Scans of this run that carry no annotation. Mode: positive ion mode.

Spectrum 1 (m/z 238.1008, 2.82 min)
mz,intensity
120.0799,100
121.0824,25
163.0740,17
165.9850,25
166.0886,36
177.0828,18
192.1000,71
193.0995,7
198.0039,21
216.9650,20
221.0973,20
231.0500,17
233.0621,20

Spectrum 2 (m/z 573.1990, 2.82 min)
mz,intensity
242.0250,70
255.0223,86
261.1053,75
312.0610,100
323.0645,73
336.8249,66
349.0865,89
350.1068,74
367.0283,79
369.8791,93
386.1618,87
463.2535,78
466.5120,84
570.2048,66

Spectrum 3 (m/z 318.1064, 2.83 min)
mz,intensity
103.0368,80
128.9843,77
177.0060,71
180.0582,95
181.0567,100
183.0428,87
215.0594,86
217.0874,67
248.9380,67
254.0911,67
263.0417,65
275.0800,66
303.1017,76
316.1732,70

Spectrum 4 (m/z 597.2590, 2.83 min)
mz,intensity
109.1058,18
189.1245,21
191.1128,16
205.0490,46
217.1198,26
218.1247,20
225.1416,18
235.1407,24
253.1422,100
271.1585,28
273.1130,16
289.1622,87
290.1752,22
360.8222,16

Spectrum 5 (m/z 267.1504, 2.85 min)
mz,intensity
128.0676,5
183.1049,6
188.0750,5
189.0489,4
189.0907,6
193.1068,6
216.0802,7
217.0900,4
219.1026,5
231.0940,8
237.1092,6
249.1116,100
249.1891,7
250.1115,6

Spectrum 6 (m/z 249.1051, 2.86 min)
mz,intensity
143.0817,22
157.0661,25
163.1109,25
171.0783,26
173.0613,21
187.0291,25
187.0777,100
188.0757,22
193.1209,31
201.0881,21
204.0755,31
205.0809,36
212.0345,21
218.0930,27

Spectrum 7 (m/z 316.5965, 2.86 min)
mz,intensity
110.9751,28
124.0505,38
167.0682,55
181.0897,40
204.0751,30
218.0750,35
221.0553,37
221.9212,45
227.0131,31
239.0666,46
250.1179,59
267.9188,37
279.1381,100
297.1497,65

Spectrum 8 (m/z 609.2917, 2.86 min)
mz,intensity
210.0670,89
249.1122,100
251.0905,91
258.0807,77
275.1075,75
279.0027,74
330.6733,75
382.9943,98
397.3499,81
473.1670,91
532.9669,74
540.5764,78
588.3422,71
607.2336,75

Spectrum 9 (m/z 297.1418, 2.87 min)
mz,intensity
81.0241,37
133.0848,37
143.0930,51
181.0469,100
207.1668,45
213.0252,44
224.0549,37
229.1259,38
237.0832,59
279.1497,70
280.0871,41
280.1877,39
281.2834,38
297.1435,42

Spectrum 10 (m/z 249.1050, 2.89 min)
mz,intensity
97.0320,34
101.0526,29
129.0731,29
131.0840,50
157.0090,34
159.0788,100
170.0730,36
171.0392,27
175.0783,37
177.0885,32
187.0761,56
189.0933,73
191.0575,33
231.1034,43

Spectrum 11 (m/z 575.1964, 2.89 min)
mz,intensity
110.0687,33
181.0345,32
229.0376,32
243.9996,38
250.1016,30
252.1322,31
270.1423,28
396.4105,26
404.6963,34
431.2213,30
443.1672,100
476.1769,41
489.1421,33
572.3081,34

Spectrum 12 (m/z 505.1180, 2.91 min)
mz,intensity
249.1093,100
255.1025,41
283.1208,53
303.0032,49
303.0362,40
323.0826,41
341.1417,40
373.4019,41
418.0940,48
425.1471,44
443.1641,96
444.1725,53
447.1207,39
489.4938,47

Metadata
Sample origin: Homo sapiens
Instrument: maXis
Study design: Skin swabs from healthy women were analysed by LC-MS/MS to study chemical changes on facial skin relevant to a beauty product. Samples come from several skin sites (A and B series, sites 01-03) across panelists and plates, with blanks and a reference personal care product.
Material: facial skin swab
Extract: ethanol-water 1:1
Method: C18 reverse phase, ESI positive, maXis
Clinical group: healthy
Data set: Shiseido skin samples
Repository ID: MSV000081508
